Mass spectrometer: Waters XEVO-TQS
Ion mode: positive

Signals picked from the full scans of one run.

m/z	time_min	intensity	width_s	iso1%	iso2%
657.384	6.27	1.1e8	12	-	-
557.508	6.30	1.3e8	6	-	-
787.923	6.30	1.3e8	8	-	-
557.572	6.30	1.3e8	6	-	-
557.636	6.30	1.3e8	6	-	-
557.700	6.30	1.3e8	6	-	-
557.444	6.30	1.3e8	6	-	-
788.883	6.30	1.3e8	8	-	-
788.819	6.30	1.3e8	8	-	-
788.627	6.30	1.3e8	14	-	-
788.563	6.30	1.3e8	14	-	-
788.499	6.30	1.3e8	10	-	-
788.435	6.30	1.3e8	10	-	-
788.371	6.30	1.3e8	14	-	-
788.307	6.30	1.3e8	10	-	-
557.316	6.30	1.3e8	6	-	-
788.243	6.30	1.3e8	10	-	-
557.380	6.30	1.3e8	6	-	-
788.179	6.30	1.3e8	14	-	-
789.779	6.30	1.3e8	8	-	-
789.715	6.30	1.3e8	8	-	-
789.651	6.30	1.3e8	8	-	-
789.523	6.30	1.3e8	8	-	-
789.459	6.30	1.3e8	8	-	-
789.011	6.30	1.3e8	8	-	-
788.947	6.30	1.3e8	8	-	-
788.115	6.30	1.3e8	14	-	-
744.197	6.30	1.3e8	14	-	-
744.133	6.30	1.3e8	14	-	-
744.004	6.30	1.3e8	12	-	-
744.261	6.30	1.3e8	12	-	-
745.733	6.30	1.3e8	8	-	-
745.669	6.30	1.3e8	8	-	-
744.965	6.30	1.3e8	8	-	-
744.901	6.30	1.3e8	8	-	-
744.453	6.30	1.3e8	14	-	-
744.389	6.30	1.3e8	14	-	-
744.325	6.30	1.3e8	16	-	-
788.755	6.30	1.3e8	8	-	-
833.569	6.30	1.3e8	8	-	-
833.505	6.30	1.3e8	8	-	-
833.441	6.30	1.3e8	8	-	-
833.377	6.30	1.3e8	8	-	-
833.313	6.30	1.3e8	8	-	-
833.249	6.30	1.3e8	8	-	-
514.036	6.30	1.3e8	8	-	-
833.185	6.30	1.3e8	8	-	-
513.972	6.30	1.3e8	8	-	-
513.907	6.30	1.3e8	8	-	-
513.779	6.30	1.3e8	8	-	-
833.121	6.30	1.3e8	8	-	-
833.057	6.30	1.3e8	8	-	-
513.715	6.30	1.3e8	8	-	-
513.651	6.30	1.3e8	8	-	-
832.993	6.30	1.3e8	8	-	-
832.929	6.30	1.3e8	8	-	-
513.587	6.30	1.3e8	8	-	-
832.865	6.30	1.3e8	8	-	-
513.523	6.30	1.3e8	8	-	-
832.801	6.30	1.3e8	8	-	-
832.737	6.30	1.3e8	8	-	-
833.633	6.30	1.3e8	8	-	-
833.761	6.30	1.3e8	8	-	-
833.697	6.30	1.3e8	8	-	-
492.011	6.30	1.3e8	8	-	-
491.947	6.30	1.3e8	8	-	-
491.883	6.30	1.3e8	8	-	-
491.819	6.30	1.3e8	8	-	-
491.755	6.30	1.3e8	8	-	-
491.691	6.30	1.3e8	8	-	-
832.161	6.30	1.3e8	14	-	-
491.627	6.30	1.3e8	8	-	-
513.459	6.30	1.3e8	8	-	-
832.673	6.30	1.3e8	8	-	-
513.395	6.30	1.3e8	8	-	-
513.331	6.30	1.3e8	8	-	-
832.609	6.30	1.3e8	8	-	-
513.267	6.30	1.3e8	8	-	-
513.203	6.30	1.3e8	8	-	-
832.545	6.30	1.3e8	10	-	-
513.139	6.30	1.3e8	8	-	-
832.481	6.30	1.3e8	10	-	-
513.075	6.30	1.3e8	8	-	-
513.011	6.30	1.3e8	8	-	-
512.947	6.30	1.3e8	8	-	-
512.883	6.30	1.3e8	8	-	-
832.417	6.30	1.3e8	14	-	-
832.353	6.30	1.3e8	10	-	-
832.288	6.30	1.3e8	10	-	-
832.224	6.30	1.3e8	10	-	-
535.996	6.30	1.3e8	6	-	-
535.932	6.30	1.3e8	6	-	-
535.868	6.30	1.3e8	6	-	-
535.804	6.30	1.3e8	6	-	-
535.036	6.30	1.3e8	6	-	-
534.972	6.30	1.3e8	6	-	-
535.100	6.30	1.3e8	6	-	-
535.164	6.30	1.3e8	8	-	-
535.740	6.30	1.3e8	8	-	-
535.676	6.30	1.3e8	8	-	-
535.612	6.30	1.3e8	8	-	-
535.548	6.30	1.3e8	8	-	-
832.096	6.30	1.3e8	8	-	-
535.420	6.30	1.3e8	8	-	-
535.356	6.30	1.3e8	8	-	-
535.292	6.30	1.3e8	8	-	-
535.228	6.30	1.3e8	8	-	-
535.484	6.30	1.3e8	8	-	-
513.843	6.30	1.3e8	8	-	-
446.936	6.30	1.3e8	8	-	-
469.410	6.30	1.3e8	8	-	-
469.474	6.30	1.3e8	8	-	-
447.000	6.30	1.3e8	8	-	-
447.064	6.30	1.3e8	8	-	-
469.538	6.30	1.3e8	8	-	-
447.961	6.30	1.3e8	8	-	-
447.128	6.30	1.3e8	8	-	-
447.897	6.30	1.3e8	8	-	-
447.833	6.30	1.3e8	8	-	-
469.602	6.30	1.3e8	8	-	-
469.666	6.30	1.3e8	12	-	-
469.730	6.30	1.3e8	8	-	-
469.794	6.30	1.3e8	8	-	-
447.769	6.30	1.3e8	8	-	-
469.858	6.30	1.3e8	8	-	-
447.705	6.30	1.3e8	8	-	-
446.872	6.30	1.3e8	8	-	-
468.833	6.30	1.3e8	8	-	-
468.898	6.30	1.3e8	8	-	-
425.295	6.30	1.3e8	8	-	-
425.359	6.30	1.3e8	8	-	-
425.423	6.30	1.3e8	8	-	-
468.962	6.30	1.3e8	8	-	-
425.487	6.30	1.3e8	8	-	-
469.090	6.30	1.3e8	8	-	-
469.154	6.30	1.3e8	8	-	-
469.218	6.30	1.3e8	8	-	-
469.282	6.30	1.3e8	8	-	-
469.346	6.30	1.3e8	8	-	-
491.114	6.30	1.3e8	8	-	-
491.563	6.30	1.3e8	8	-	-
832.032	6.30	1.3e8	8	-	-
491.499	6.30	1.3e8	8	-	-
491.178	6.30	1.3e8	8	-	-
491.243	6.30	1.3e8	8	-	-
491.307	6.30	1.3e8	12	-	-
491.371	6.30	1.3e8	12	-	-
831.968	6.30	1.3e8	8	-	-
491.435	6.30	1.3e8	14	-	-
447.193	6.30	1.3e8	8	-	-
469.922	6.30	1.3e8	8	-	-
469.986	6.30	1.3e8	8	-	-
447.641	6.30	1.3e8	8	-	-
491.050	6.30	1.3e8	8	-	-
469.026	6.30	1.3e8	8	-	-
447.577	6.30	1.3e8	8	-	-
490.922	6.30	1.3e8	8	-	-
490.986	6.30	1.3e8	8	-	-
490.858	6.30	1.3e8	8	-	-
492.139	6.30	1.3e8	8	-	-
557.188	6.30	1.3e8	6	-	-
514.100	6.30	1.3e8	8	-	-
448.025	6.30	1.3e8	8	-	-
470.050	6.30	1.3e8	8	-	-
425.551	6.30	1.3e8	10	-	-
833.825	6.30	1.3e8	8	-	-
557.252	6.30	1.3e8	6	-	-
743.876	6.30	1.3e8	8	-	-
446.808	6.30	1.3e8	8	-	-
534.908	6.30	1.3e8	6	-	-
492.075	6.30	1.3e8	8	-	-
789.843	6.30	1.3e8	8	-	-
557.764	6.30	1.3e8	6	-	-
557.060	6.30	1.3e8	6	-	-
425.231	6.30	1.3e8	8	-	-
557.828	6.30	1.3e8	6	-	-
579.340	6.30	1.3e8	6	-	-
701.623	6.30	1.3e8	8	-	-
536.060	6.30	1.3e8	6	-	-
745.797	6.30	1.3e8	8	-	-
557.892	6.30	1.3e8	6	-	-
468.769	6.30	1.3e8	8	-	-
579.404	6.30	1.3e8	6	-	-
557.124	6.30	1.3e8	6	-	-
425.615	6.30	1.3e8	12	-	-
789.907	6.30	1.3e8	8	-	-
514.164	6.30	1.3e8	8	-	-
490.794	6.30	1.3e8	8	-	-
470.178	6.30	1.3e8	10	-	-
557.956	6.30	1.3e8	6	-	-
834.209	6.30	1.2e8	8	-	-
448.089	6.30	1.2e8	8	-	-
834.145	6.30	1.2e8	8	-	-
470.114	6.30	1.2e8	8	-	-
787.858	6.30	1.2e8	8	-	-
512.819	6.30	1.2e8	8	-	-
556.996	6.30	1.2e8	6	-	-
833.953	6.30	1.2e8	8	-	-
831.904	6.30	1.2e8	8	-	-
492.203	6.30	1.2e8	8	-	-
425.679	6.30	1.2e8	10	-	-
579.660	6.30	1.2e8	6	-	-
790.227	6.30	1.2e8	8	-	-
701.687	6.30	1.2e8	8	-	-
790.035	6.30	1.1e8	8	-	-
833.889	6.30	1.1e8	8	-	-
790.291	6.30	1.1e8	10	-	-
834.017	6.30	1.1e8	8	-	-
790.355	6.30	1.1e8	10	-	-
745.861	6.30	1.1e8	12	-	-
834.273	6.30	1.1e8	8	-	-
834.081	6.30	1.1e8	10	-	-
834.337	6.30	1.1e8	8	-	-
790.163	6.30	1.1e8	8	-	-
514.228	6.30	1.1e8	8	-	-
558.020	6.30	1.1e8	6	-	-
424.911	6.30	1.1e8	10	-	-
446.744	6.30	1.1e8	8	-	-
534.844	6.30	1.1e8	6	-	-
834.401	6.30	1.1e8	8	-	-
536.188	6.30	1.1e8	6	-	-
115.690	6.61	1.3e8	8	-	-
115.754	6.61	1.3e8	8	-	-
115.818	6.61	1.3e8	8	-	-
115.882	6.61	1.3e8	8	-	-
115.946	6.61	1.3e8	8	-	-
116.010	6.61	1.3e8	8	-	-
116.074	6.61	1.3e8	8	-	-
116.138	6.61	1.3e8	8	-	-
115.562	6.61	1.3e8	8	-	-
359.346	6.61	1.3e8	171	-	-
358.705	6.61	1.3e8	175	-	-
358.641	6.61	1.3e8	175	-	-
358.577	6.61	1.3e8	175	-	-
358.513	6.61	1.3e8	171	-	-
358.769	6.61	1.3e8	175	-	-
358.833	6.61	1.3e8	175	-	-
359.282	6.61	1.3e8	171	-	-
116.202	6.61	1.3e8	8	-	-
116.266	6.61	1.3e8	8	-	-
359.218	6.61	1.3e8	175	-	-
116.330	6.61	1.3e8	10	-	-
359.154	6.61	1.3e8	175	-	-
359.089	6.61	1.3e8	175	-	-
359.025	6.61	1.3e8	175	-	-
358.961	6.61	1.3e8	181	-	-
358.897	6.61	1.3e8	175	-	-
360.754	6.61	1.3e8	171	-	-
360.818	6.61	1.3e8	171	-	-
361.202	6.61	1.3e8	171	-	-
361.138	6.61	1.3e8	171	-	-
360.690	6.61	1.3e8	171	-	-
360.946	6.61	1.3e8	171	-	-
361.010	6.61	1.3e8	171	-	-
360.882	6.61	1.3e8	171	-	-
361.074	6.61	1.3e8	171	-	-
360.562	6.64	1.3e8	171	-	-
360.626	6.64	1.3e8	171	-	-
360.498	6.68	1.3e8	171	-	-
358.449	6.68	1.3e8	169	-	-
361.266	6.68	1.3e8	171	-	-
359.410	6.71	1.3e8	169	-	-
361.331	6.71	1.3e8	169	-	-
126.129	6.78	1.3e8	35	-	-
125.873	6.78	1.3e8	41	-	-
125.937	6.78	1.3e8	41	-	-
126.001	6.78	1.3e8	39	-	-
166.602	6.78	1.1e8	33	-	-
144.637	6.81	1.3e8	171	-	-
144.829	6.81	1.3e8	171	-	-
144.893	6.81	1.3e8	171	-	-
144.957	6.81	1.3e8	171	-	-
166.794	6.81	1.3e8	33	-	-
166.987	6.81	1.3e8	27	-	-
166.923	6.81	1.3e8	33	-	-
166.859	6.81	1.3e8	31	-	-
167.115	6.81	1.3e8	33	-	-
166.730	6.81	1.3e8	33	-	-
167.051	6.81	1.2e8	33	-	-
166.666	6.81	1.2e8	31	-	-
167.179	6.81	1.2e8	33	-	-
167.243	6.81	1.1e8	33	-	-
125.488	6.81	1.1e8	29	-	-
166.538	6.81	1.1e8	29	-	-
125.681	6.85	1.3e8	33	-	-
125.809	6.85	1.3e8	35	-	-
126.065	6.85	1.3e8	35	-	-
145.021	6.85	1.3e8	171	-	-
145.085	6.85	1.3e8	171	-	-
145.149	6.85	1.3e8	171	-	-
145.213	6.85	1.3e8	171	-	-
144.509	6.85	1.3e8	171	-	-
144.573	6.85	1.3e8	171	-	-
144.701	6.85	1.3e8	171	-	-
144.765	6.85	1.3e8	171	-	-
125.745	6.85	1.3e8	33	-	-
126.257	6.85	1.3e8	31	-	-
125.552	6.85	1.3e8	29	-	-
126.193	6.88	1.3e8	35	-	-
125.616	6.88	1.3e8	33	-	-
359.410	6.92	1.3e8	169	-	-
145.277	6.92	1.3e8	169	-	-
146.942	6.92	1.3e8	167	-	-
146.878	6.92	1.3e8	167	-	-
146.814	6.92	1.3e8	167	-	-
147.006	6.92	1.3e8	167	-	-
565.063	6.95	1.3e8	10	-	-
565.191	6.95	1.3e8	10	-	-
565.255	6.95	1.3e8	6	-	-
565.319	6.95	1.3e8	8	-	-
565.383	6.95	1.3e8	6	-	-
565.511	6.95	1.3e8	6	-	-
565.575	6.95	1.3e8	6	-	-
565.639	6.95	1.3e8	6	-	-
565.703	6.95	1.3e8	6	-	-
565.767	6.95	1.3e8	10	-	-
565.447	6.95	1.3e8	6	-	-
587.215	6.95	1.3e8	10	-	-
587.343	6.95	1.3e8	10	-	-
587.407	6.95	1.3e8	8	-	-
587.471	6.95	1.3e8	6	-	-
587.535	6.95	1.3e8	8	-	-
587.599	6.95	1.3e8	10	-	-
521.847	6.95	1.3e8	8	-	-
521.783	6.95	1.3e8	10	-	-
521.719	6.95	1.3e8	8	-	-
521.654	6.95	1.3e8	8	-	-
521.590	6.95	1.3e8	8	-	-
521.526	6.95	1.3e8	8	-	-
521.462	6.95	1.3e8	8	-	-
521.398	6.95	1.3e8	8	-	-
521.334	6.95	1.3e8	8	-	-
521.270	6.95	1.3e8	8	-	-
521.206	6.95	1.3e8	8	-	-
521.142	6.95	1.3e8	8	-	-
543.423	6.95	1.3e8	8	-	-
543.359	6.95	1.3e8	8	-	-
543.295	6.95	1.3e8	8	-	-
543.167	6.95	1.3e8	8	-	-
543.103	6.95	1.3e8	8	-	-
543.487	6.95	1.3e8	8	-	-
543.935	6.95	1.3e8	6	-	-
543.871	6.95	1.3e8	8	-	-
543.807	6.95	1.3e8	10	-	-
543.743	6.95	1.3e8	8	-	-
543.679	6.95	1.3e8	6	-	-
543.615	6.95	1.3e8	8	-	-
543.551	6.95	1.3e8	8	-	-
543.231	6.95	1.3e8	6	-	-
521.078	6.95	1.3e8	8	-	-
521.014	6.95	1.3e8	10	-	-
520.950	6.95	1.3e8	10	-	-
543.999	6.95	1.3e8	8	-	-
521.911	6.95	1.3e8	8	-	-
521.975	6.95	1.3e8	8	-	-
543.039	6.95	1.3e8	8	-	-
805.016	6.98	1.3e8	8	-	-
804.184	6.98	1.3e8	10	-	-
146.622	6.98	1.3e8	31	-	-
146.686	6.98	1.3e8	167	-	-
147.134	6.98	1.3e8	31	-	-
147.070	6.98	1.3e8	167	-	-
499.822	6.98	1.3e8	12	-	-
499.758	6.98	1.3e8	8	-	-
499.694	6.98	1.3e8	8	-	-
499.630	6.98	1.3e8	8	-	-
499.566	6.98	1.3e8	8	-	-
499.502	6.98	1.3e8	8	-	-
499.438	6.98	1.3e8	8	-	-
499.374	6.98	1.3e8	8	-	-
499.310	6.98	1.3e8	8	-	-
499.246	6.98	1.3e8	8	-	-
499.182	6.98	1.3e8	8	-	-
499.118	6.98	1.3e8	8	-	-
849.702	6.98	1.3e8	8	-	-
849.638	6.98	1.3e8	8	-	-
849.574	6.98	1.3e8	8	-	-
849.510	6.98	1.3e8	8	-	-
849.446	6.98	1.3e8	8	-	-
849.382	6.98	1.3e8	8	-	-
849.318	6.98	1.3e8	8	-	-
848.934	6.98	1.3e8	8	-	-
848.870	6.98	1.3e8	8	-	-
848.806	6.98	1.3e8	8	-	-
848.037	6.98	1.3e8	8	-	-
847.973	6.98	1.3e8	8	-	-
849.254	6.98	1.3e8	8	-	-
849.190	6.98	1.3e8	8	-	-
849.126	6.98	1.3e8	8	-	-
849.062	6.98	1.3e8	8	-	-
848.998	6.98	1.3e8	8	-	-
498.990	6.98	1.3e8	10	-	-
499.054	6.98	1.3e8	8	-	-
498.926	6.98	1.3e8	10	-	-
849.766	6.98	1.3e8	8	-	-
499.950	6.98	1.3e8	8	-	-
522.039	6.98	1.3e8	10	-	-
849.830	6.98	1.2e8	6	-	-
761.546	7.02	1.3e8	8	-	-
761.482	7.02	1.3e8	8	-	-
